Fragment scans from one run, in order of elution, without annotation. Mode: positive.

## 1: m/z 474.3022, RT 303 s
'161.1095','44';'243.1575','66';'331.2149','51';'471.3420','1000';'472.3460','622'

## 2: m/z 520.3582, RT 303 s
'184.0527','160';'417.2910','172';'418.2946','48';'433.2867','1000';'434.2903','280';'435.2925','43';'520.3565','181'

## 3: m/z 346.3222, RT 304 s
'109.0721','92';'280.2878','191';'282.3030','163';'292.2863','275';'298.2969','361';'299.2999','86';'310.2982','1000';'311.3026','128';'328.3124','420';'346.3212','279'

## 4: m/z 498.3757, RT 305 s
'144.0777','42';'236.1330','1000';'237.1359','124';'480.3637','86';'498.3752','398'

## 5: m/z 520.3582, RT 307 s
'184.0531','87';'417.2909','156';'418.2950','44';'433.2868','1000';'434.2903','286';'435.2930','42';'520.3578','205'

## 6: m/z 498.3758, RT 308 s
'144.0775','57';'236.1332','1000';'237.1361','107';'480.3649','131';'481.3669','48';'498.3752','635'

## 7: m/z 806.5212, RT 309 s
'146.9571','156';'184.0529','871';'207.9798','150';'515.2906','176';'621.4872','118';'623.5038','108';'803.4474','114';'803.5271','117';'804.5515','186';'806.5176','1000'

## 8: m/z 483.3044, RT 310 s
'84.0483','56';'130.0598','103';'176.1074','70';'222.1163','285';'223.1188','32';'333.2310','180';'438.3507','51';'481.2883','242';'481.3233','416';'483.3038','1000'

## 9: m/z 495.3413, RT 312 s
'173.1113','53';'236.1332','1000';'237.1395','67';'337.2674','54';'437.3340','78';'477.3291','303';'478.3327','106';'480.3652','95';'493.3226','130';'495.3391','805'

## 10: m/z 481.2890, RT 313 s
'187.0163','355';'317.2338','1000';'318.2378','208';'481.2875','276'

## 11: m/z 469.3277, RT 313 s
'119.0586','70';'121.9967','411';'135.0897','82';'140.0098','1000';'147.0935','64';'173.1122','119';'229.1784','601';'230.1812','91';'241.1812','77';'467.3045','114'

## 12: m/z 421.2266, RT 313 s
'121.0734','54';'146.9575','452';'203.0250','150';'221.0367','216';'319.1812','76';'321.1333','723';'322.1356','83';'337.1950','71';'405.2774','56';'421.2262','1000'

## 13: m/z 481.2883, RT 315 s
'95.0534','94';'187.0164','292';'315.2198','140';'317.2335','740';'318.2383','183';'421.2709','100';'461.1996','146';'479.2130','99';'479.3049','1000';'481.2870','317'

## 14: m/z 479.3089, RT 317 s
'187.0149','131';'229.1756','61';'230.1782','68';'238.1407','72';'317.2295','238';'337.2635','151';'461.2021','169';'476.3807','80';'477.3003','77';'479.3098','1000'

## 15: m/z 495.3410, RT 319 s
'236.1330','1000';'482.3783','79';'495.3413','374'

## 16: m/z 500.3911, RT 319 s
'236.1329','1000';'237.1365','104';'482.3812','70';'500.3912','321'

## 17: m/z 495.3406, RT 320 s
'109.0732','14';'236.1330','254';'329.1993','11';'337.2638','12';'371.2075','10';'480.3663','20';'493.2381','12';'493.3206','39';'495.3406','1000'

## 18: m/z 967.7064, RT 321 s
'491.3109','55';'495.3420','1000';'496.3438','236';'497.3170','43';'497.3498','64'

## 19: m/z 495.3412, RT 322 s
'123.0166','55';'236.1327','1000';'237.1391','56';'329.1982','56';'339.2787','55';'479.2747','127';'480.3648','84';'492.3109','72';'493.3198','264';'495.3404','824'

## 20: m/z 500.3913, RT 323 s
'144.0771','61';'236.1332','1000';'237.1373','130';'482.3795','153';'483.3823','46';'498.3759','78';'500.3909','797'

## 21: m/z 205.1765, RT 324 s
'81.0378','246';'91.0238','308';'93.0395','700';'95.0561','361';'105.0420','303';'107.0575','1000';'108.0605','157';'121.0750','351';'135.0927','212';'149.1087','746'

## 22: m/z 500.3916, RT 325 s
'144.0781','85';'200.0750','98';'218.0496','95';'236.1328','1000';'237.1346','165';'243.0809','68';'482.3774','124';'484.3261','49';'498.3726','321';'500.3913','404'

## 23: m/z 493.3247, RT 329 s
'82.9124','26';'95.0542','25';'132.0050','27';'149.1122','29';'236.1331','162';'320.2204','38';'420.2605','27';'491.3020','58';'491.3633','29';'493.3253','1000'

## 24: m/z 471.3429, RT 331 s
'133.0752','147';'147.0933','101';'189.1444','324';'229.1767','73';'235.1533','1000';'236.1573','162';'311.2257','86';'468.3103','292';'469.3182','113';'471.3396','360'

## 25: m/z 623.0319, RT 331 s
'393.9620','169';'413.9689','86';'415.9662','117';'455.9839','135';'475.9886','141';'477.9847','279';'540.0045','751';'541.0056','100';'558.0151','219';'623.0320','1000'

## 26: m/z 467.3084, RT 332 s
'109.0715','37';'133.0760','84';'137.0698','65';'187.0166','37';'189.1440','59';'223.1300','39';'235.1549','120';'464.2695','45';'465.2959','124';'467.3094','1000'

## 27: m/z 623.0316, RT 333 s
'331.9442','94';'393.9634','143';'413.9696','110';'415.9655','131';'455.9836','139';'475.9891','163';'477.9841','291';'540.0040','838';'558.0154','268';'623.0323','1000'

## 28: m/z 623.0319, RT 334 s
'331.9455','98';'393.9641','188';'413.9725','107';'415.9644','130';'455.9831','117';'475.9895','215';'477.9861','322';'540.0031','856';'558.0173','239';'623.0315','1000'

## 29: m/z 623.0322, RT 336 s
'331.9440','74';'393.9632','129';'413.9719','94';'455.9845','130';'475.9909','177';'477.9865','266';'540.0035','828';'541.0067','100';'558.0140','252';'623.0325','1000'

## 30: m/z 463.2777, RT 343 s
'187.0171','1000';'188.0191','85';'188.9969','64';'189.0198','53';'299.2205','85';'303.2231','69';'322.2680','47';'407.2891','54';'463.2766','204'

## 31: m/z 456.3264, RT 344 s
'114.0275','158';'140.0471','381';'142.0255','1000';'172.0753','301';'198.0558','152';'200.0726','552';'396.3048','287';'428.3324','907';'429.3322','408';'456.3261','921'

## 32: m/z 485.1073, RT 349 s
'155.0497','40';'207.0832','43';'223.0470','73';'227.0482','83';'451.2814','43';'465.3285','68';'467.3093','41';'482.3565','83';'483.2992','105';'485.1093','1000'

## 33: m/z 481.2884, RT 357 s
'162.0273','19';'184.0568','20';'187.0149','21';'190.0686','79';'355.2148','420';'356.2199','61';'461.2023','28';'479.2138','25';'479.3092','158';'481.2892','1000'

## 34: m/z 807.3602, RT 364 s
'146.9578','193';'184.0528','1000';'207.9796','214';'247.0805','83';'603.5365','55';'621.4885','89';'623.5008','114';'624.5040','55';'747.4986','83';'804.5568','51'

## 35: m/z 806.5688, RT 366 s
'146.9575','283';'184.0533','1000';'207.9797','352';'621.4833','118';'623.5031','184';'624.5023','92';'747.4938','145';'748.4930','87';'804.5524','89';'806.5747','236'

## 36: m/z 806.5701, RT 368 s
'146.9586','358';'184.0524','1000';'207.9788','395';'603.5387','91';'621.4832','97';'623.4997','209';'745.4810','71';'747.4924','158';'804.5566','95';'806.5699','196'

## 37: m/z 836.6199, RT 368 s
'146.9578','230';'184.0525','1000';'185.0555','62';'575.5098','73';'577.5182','470';'578.5206','153';'653.5525','126';'777.5444','146';'778.5388','62';'836.6205','288'

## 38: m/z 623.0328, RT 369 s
'393.9625','175';'413.9694','137';'415.9677','109';'455.9815','154';'475.9918','209';'477.9875','343';'540.0026','889';'541.0093','107';'558.0165','235';'623.0325','1000'

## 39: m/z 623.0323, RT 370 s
'331.9413','87';'393.9649','181';'413.9673','106';'415.9669','101';'455.9797','167';'475.9884','148';'477.9856','243';'540.0035','815';'558.0154','327';'623.0323','1000'

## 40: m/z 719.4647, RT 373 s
'120.9386','193';'575.4991','285';'577.5189','597';'599.5013','1000';'600.5057','363';'601.5137','214';'621.4869','837';'622.4899','615';'623.4984','321';'719.4676','710'

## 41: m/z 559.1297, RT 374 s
'223.0455','35';'225.0428','51';'226.0252','20';'285.0037','21';'300.0539','27';'356.0586','21';'357.0588','46';'358.0599','23';'497.3903','25';'559.1288','1000'

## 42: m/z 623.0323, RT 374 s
'331.9438','92';'393.9630','102';'413.9717','99';'415.9660','130';'455.9843','134';'475.9893','169';'477.9846','260';'540.0046','929';'558.0153','279';'623.0325','1000'

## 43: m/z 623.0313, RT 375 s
'331.9411','114';'393.9627','172';'413.9709','112';'415.9666','129';'455.9831','109';'475.9881','132';'477.9845','315';'540.0048','780';'558.0137','275';'623.0314','1000'

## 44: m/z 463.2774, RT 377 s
'119.0560','26';'131.0213','37';'132.0598','19';'355.2155','403';'356.2206','49';'357.2163','24';'373.2276','20';'461.3895','20';'463.2771','1000'

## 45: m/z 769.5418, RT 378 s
'184.0531','106';'187.0162','47';'317.2341','447';'318.2381','91';'481.2886','1000';'482.2943','655';'483.2970','150';'769.5410','504'

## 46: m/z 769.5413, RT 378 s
'184.0529','98';'187.0166','67';'317.2340','575';'318.2376','107';'481.2885','1000';'482.2946','686';'483.2986','196';'769.5412','405'

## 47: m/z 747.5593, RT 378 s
'135.0921','90';'167.0479','218';'184.0532','1000';'185.0572','90';'269.2123','74';'287.2236','68';'603.5348','654';'604.5366','351';'605.5411','109';'747.5616','96'

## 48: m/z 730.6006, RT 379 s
'184.0525','96';'282.2662','185';'300.2782','409';'301.2809','115';'456.3427','82';'552.4962','120';'602.5228','189';'603.5289','160';'694.5823','104';'730.6014','1000'

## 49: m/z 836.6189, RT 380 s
'146.9577','335';'184.0533','1000';'577.5181','402';'578.5237','151';'631.5678','87';'653.5458','207';'654.5571','94';'777.5450','229';'778.5486','156';'836.6219','438'

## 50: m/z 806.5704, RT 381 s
'146.9583','388';'184.0528','1000';'207.9802','661';'603.5326','124';'621.4861','110';'623.4990','203';'624.5027','133';'747.4970','181';'804.5532','125';'806.5731','285'

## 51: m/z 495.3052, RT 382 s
'86.0639','14';'140.0442','21';'293.1272','16';'309.1606','14';'355.2149','246';'356.2193','84';'492.3749','15';'493.2348','17';'493.3866','19';'495.3038','1000'

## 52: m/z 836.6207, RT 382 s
'146.9579','306';'184.0528','1000';'185.0563','98';'577.5198','444';'578.5200','137';'653.5516','212';'654.5496','84';'777.5447','259';'778.5457','137';'836.6187','446'

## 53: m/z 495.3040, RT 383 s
'140.0431','20';'236.1307','25';'263.0782','13';'344.9852','14';'355.2144','314';'356.2197','105';'373.2228','23';'463.2793','19';'493.3236','26';'495.3044','1000'

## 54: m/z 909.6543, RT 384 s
'184.0553','49';'286.9784','98';'305.9676','82';'603.5378','115';'854.5077','44';'906.4842','43';'906.6340','49';'907.5316','94';'907.7823','70';'909.6559','1000'

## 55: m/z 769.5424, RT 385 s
'163.9854','43';'184.0533','261';'317.2339','318';'318.2371','71';'481.2882','1000';'482.2944','568';'483.2967','158';'631.5693','86';'769.5402','138'

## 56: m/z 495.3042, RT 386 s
'98.9545','41';'140.0416','32';'236.1316','65';'355.2158','659';'356.2161','125';'373.2255','31';'457.2603','30';'493.3163','47';'495.3044','1000'

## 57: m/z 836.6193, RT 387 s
'146.9580','329';'184.0529','1000';'577.5176','415';'578.5201','167';'653.5455','264';'654.5546','142';'746.4848','120';'777.5453','257';'778.5477','155';'836.6168','469'

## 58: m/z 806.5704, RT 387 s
'146.9585','473';'184.0528','1000';'207.9799','875';'603.5329','234';'623.5004','311';'719.4643','133';'747.4980','251';'748.5065','149';'804.5580','142';'806.5676','334'

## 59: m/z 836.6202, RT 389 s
'146.9575','377';'184.0525','1000';'577.5187','388';'578.5211','145';'631.5676','111';'653.5469','218';'746.4833','104';'777.5433','233';'778.5438','156';'836.6185','434'

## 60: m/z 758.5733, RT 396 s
'184.0532','1000';'185.0554','47';'575.5034','68';'577.5181','354';'578.5198','103';'599.5023','110';'600.5069','42';'758.5729','41'

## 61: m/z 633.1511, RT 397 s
'95.0567','25';'185.0753','23';'286.9892','26';'300.0490','27';'335.2019','24';'357.0608','100';'371.0854','25';'630.4470','27';'631.4474','28';'633.1512','1000'

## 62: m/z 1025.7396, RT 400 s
'326.7734','15';'507.0062','15';'575.5064','14';'587.5605','20';'604.5355','15';'788.5170','17';'806.5767','20';'1023.5659','14';'1023.6848','19';'1025.7385','1000'

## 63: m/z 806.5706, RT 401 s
'146.9582','792';'184.0531','912';'207.9794','1000';'601.5163','266';'603.5326','284';'623.5009','564';'625.5114','244';'747.4957','460';'748.4993','225';'806.5710','775'

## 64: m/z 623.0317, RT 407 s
'393.9634','173';'413.9695','124';'415.9679','100';'455.9825','226';'475.9900','181';'477.9857','295';'540.0048','873';'541.0064','94';'558.0144','297';'623.0303','1000'

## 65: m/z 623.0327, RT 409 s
'331.9425','95';'393.9633','161';'413.9695','105';'455.9823','161';'475.9877','170';'477.9862','300';'540.0038','829';'541.0070','115';'558.0159','284';'623.0322','1000'

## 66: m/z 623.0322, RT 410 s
'393.9618','150';'413.9728','134';'415.9681','110';'455.9804','139';'475.9904','188';'477.9841','290';'540.0030','940';'541.0070','96';'558.0147','299';'623.0313','1000'

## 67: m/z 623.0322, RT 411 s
'351.9505','74';'393.9647','185';'413.9686','76';'415.9682','81';'455.9839','142';'475.9913','156';'477.9848','284';'540.0037','773';'558.0150','221';'623.0311','1000'

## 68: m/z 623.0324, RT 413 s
'289.9328','86';'393.9641','173';'413.9717','120';'415.9645','78';'455.9853','169';'475.9893','172';'477.9862','332';'540.0035','758';'558.0156','274';'623.0325','1000'

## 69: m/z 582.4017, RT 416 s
'115.0854','8';'146.8914','7';'173.1352','17';'282.2648','15';'299.2983','8';'429.2762','7';'521.5240','10';'579.3481','10';'580.6003','11';'582.4009','1000'

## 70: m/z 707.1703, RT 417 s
'223.0444','31';'299.0508','28';'301.0464','37';'355.0584','28';'356.0624','26';'357.0591','73';'495.2647','25';'551.3270','33';'607.3920','30';'707.1691','1000'

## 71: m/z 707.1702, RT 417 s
'355.0624','31';'356.0586','25';'357.0584','56';'358.0609','29';'431.0853','24';'495.2648','49';'551.3216','63';'607.3956','57';'705.5376','29';'707.1698','1000'

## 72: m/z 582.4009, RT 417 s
'115.0845','12';'173.1299','27';'281.2854','10';'282.2679','15';'299.2923','19';'300.2935','12';'467.3802','10';'579.3105','9';'580.6000','13';'582.4012','1000'

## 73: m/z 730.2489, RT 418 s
'184.0517','92';'265.2392','127';'339.2791','89';'575.5020','107';'601.5163','98';'602.5237','152';'603.5333','1000';'604.5347','370';'605.5413','83';'619.4749','92'

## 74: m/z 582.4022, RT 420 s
'235.1111','69';'265.1263','60';'282.2676','121';'299.2925','157';'455.2315','61';'537.5333','68';'538.5392','61';'579.4277','68';'580.5976','77';'582.4052','1000'

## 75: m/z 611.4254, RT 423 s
'105.0417','8';'117.0639','25';'123.0154','8';'173.1332','13';'284.8021','8';'299.3054','10';'323.1337','8';'327.3337','9';'609.3262','12';'611.4235','1000'

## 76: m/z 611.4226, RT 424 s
'115.0845','12';'165.0356','7';'173.1327','25';'179.0422','6';'251.1115','8';'282.2674','15';'299.2931','14';'565.5608','7';'609.3344','20';'611.4225','1000'

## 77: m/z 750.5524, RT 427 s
'496.3193','6';'750.5520','1000'

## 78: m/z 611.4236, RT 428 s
'86.0659','28';'132.0775','56';'173.1332','54';'282.2672','27';'310.3035','31';'565.5651','58';'609.2906','26';'609.3373','54';'609.5073','27';'611.4231','1000'

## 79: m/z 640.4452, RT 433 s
'115.0857','18';'173.1331','42';'174.1369','8';'185.1160','10';'283.2521','8';'357.1952','7';'637.3407','11';'637.4564','7';'638.5334','7';'640.4450','1000'

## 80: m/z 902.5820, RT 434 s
'188.0705','70';'220.0188','71';'263.2253','49';'286.0552','46';'304.0677','60';'305.9676','107';'599.5035','1000';'600.5072','469';'601.5112','97';'818.5431','54'

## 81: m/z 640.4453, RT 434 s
'59.0142','7';'115.0863','7';'173.1315','13';'214.1380','7';'231.1842','9';'309.3141','7';'310.2981','7';'327.3304','11';'637.3979','9';'640.4449','1000'

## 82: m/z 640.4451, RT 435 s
'115.0851','10';'173.1326','34';'235.1141','8';'295.1331','7';'310.3000','6';'329.1505','7';'566.5798','6';'637.4052','8';'638.3499','9';'640.4438','1000'

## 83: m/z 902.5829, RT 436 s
'188.0700','46';'220.0216','76';'263.2211','48';'268.0450','53';'304.0705','47';'305.9672','177';'599.5034','1000';'600.5068','475';'601.5085','124'

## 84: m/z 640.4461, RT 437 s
'173.1300','38';'281.1261','19';'299.2939','38';'310.2941','28';'327.3282','41';'565.5568','23';'566.5770','22';'593.5917','20';'637.3501','31';'640.4454','1000'

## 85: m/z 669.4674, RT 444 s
'115.0830','16';'173.1321','30';'214.1364','14';'231.1791','10';'565.5645','13';'573.4894','11';'575.5037','13';'622.0290','25';'667.4072','13';'669.4666','1000'

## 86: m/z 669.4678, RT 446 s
'115.0842','20';'173.1325','43';'197.0591','14';'371.2204','14';'565.5660','14';'573.4830','13';'575.4977','23';'622.0261','50';'667.4396','15';'669.4666','1000'

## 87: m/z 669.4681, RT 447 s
'163.1278','41';'185.1141','36';'282.2682','51';'311.1379','31';'573.4758','29';'575.4929','111';'622.0322','103';'667.3234','29';'667.4500','57';'669.4681','1000'

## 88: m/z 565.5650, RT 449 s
'281.2805','168';'282.2650','1000';'283.2687','185';'299.2928','241';'309.3172','179';'310.3008','991';'311.3053','154';'327.3280','172';'328.3287','119';'563.3607','71'

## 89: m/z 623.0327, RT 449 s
'393.9623','187';'413.9721','161';'415.9669','131';'455.9815','184';'475.9913','137';'477.9838','239';'540.0050','801';'558.0121','326';'621.4233','111';'623.0326','1000'

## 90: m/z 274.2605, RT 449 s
'70.0315','68';'106.0578','95';'117.0395','55';'155.0630','68';'230.2342','90';'233.1185','42';'256.2489','229';'274.2593','1000'

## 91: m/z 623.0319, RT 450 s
'289.9297','69';'393.9633','168';'413.9677','161';'455.9863','224';'475.9936','183';'477.9857','320';'540.0037','860';'541.0063','158';'558.0164','223';'623.0324','1000'

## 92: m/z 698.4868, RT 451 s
'173.1306','89';'575.5057','44';'577.5228','50';'597.4858','97';'599.5016','142';'600.5087','52';'601.5128','80';'603.5264','100';'695.4646','70';'698.4880','1000'

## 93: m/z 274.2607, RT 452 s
'88.0458','73';'100.0469','37';'102.0599','37';'106.0579','62';'212.2184','36';'230.2273','47';'254.2339','93';'256.2491','263';'257.2552','66';'274.2605','1000'

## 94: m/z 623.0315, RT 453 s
'331.9451','101';'393.9603','103';'455.9818','108';'475.9915','170';'477.9832','253';'540.0052','952';'558.0132','290';'562.4814','233';'563.4807','96';'623.0315','1000'

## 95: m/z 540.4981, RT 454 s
'238.2366','267';'250.2377','1000';'251.2410','260';'252.2513','102';'264.2531','250';'265.2582','44';'268.2503','173';'282.2666','79';'504.4756','44'

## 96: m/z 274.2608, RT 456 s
'88.0462','166';'102.0625','67';'215.0687','41';'218.0937','49';'230.2291','42';'254.2347','65';'256.2488','178';'274.2597','1000'

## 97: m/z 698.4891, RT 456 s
'575.5051','90';'597.4858','130';'598.4849','38';'599.5034','126';'600.5092','41';'601.5140','105';'603.5350','67';'695.4589','56';'696.4687','47';'698.4883','1000'

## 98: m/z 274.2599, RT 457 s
'70.0328','53';'88.0459','100';'102.0604','87';'106.0563','74';'212.2188','56';'230.2351','87';'254.2353','98';'256.2488','250';'257.2496','56';'274.2601','1000'

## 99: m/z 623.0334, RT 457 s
'331.9450','118';'393.9599','142';'455.9780','149';'475.9862','92';'477.9847','298';'540.0036','804';'541.0067','117';'558.0142','250';'621.4192','99';'623.0319','1000'

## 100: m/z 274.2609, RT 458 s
'88.0461','76';'106.0573','107';'145.0822','40';'155.9576','41';'230.1223','52';'230.2314','74';'254.2330','117';'256.2472','108';'272.2426','63';'274.2597','1000'

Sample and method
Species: Tricholoma dulciolens
Mass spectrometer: impact HD
Setting: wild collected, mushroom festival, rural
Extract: methanol
Material: mushroom fruiting body tissue
Study: Mount Pisgah Mushrooms 2019 Samples
Accession: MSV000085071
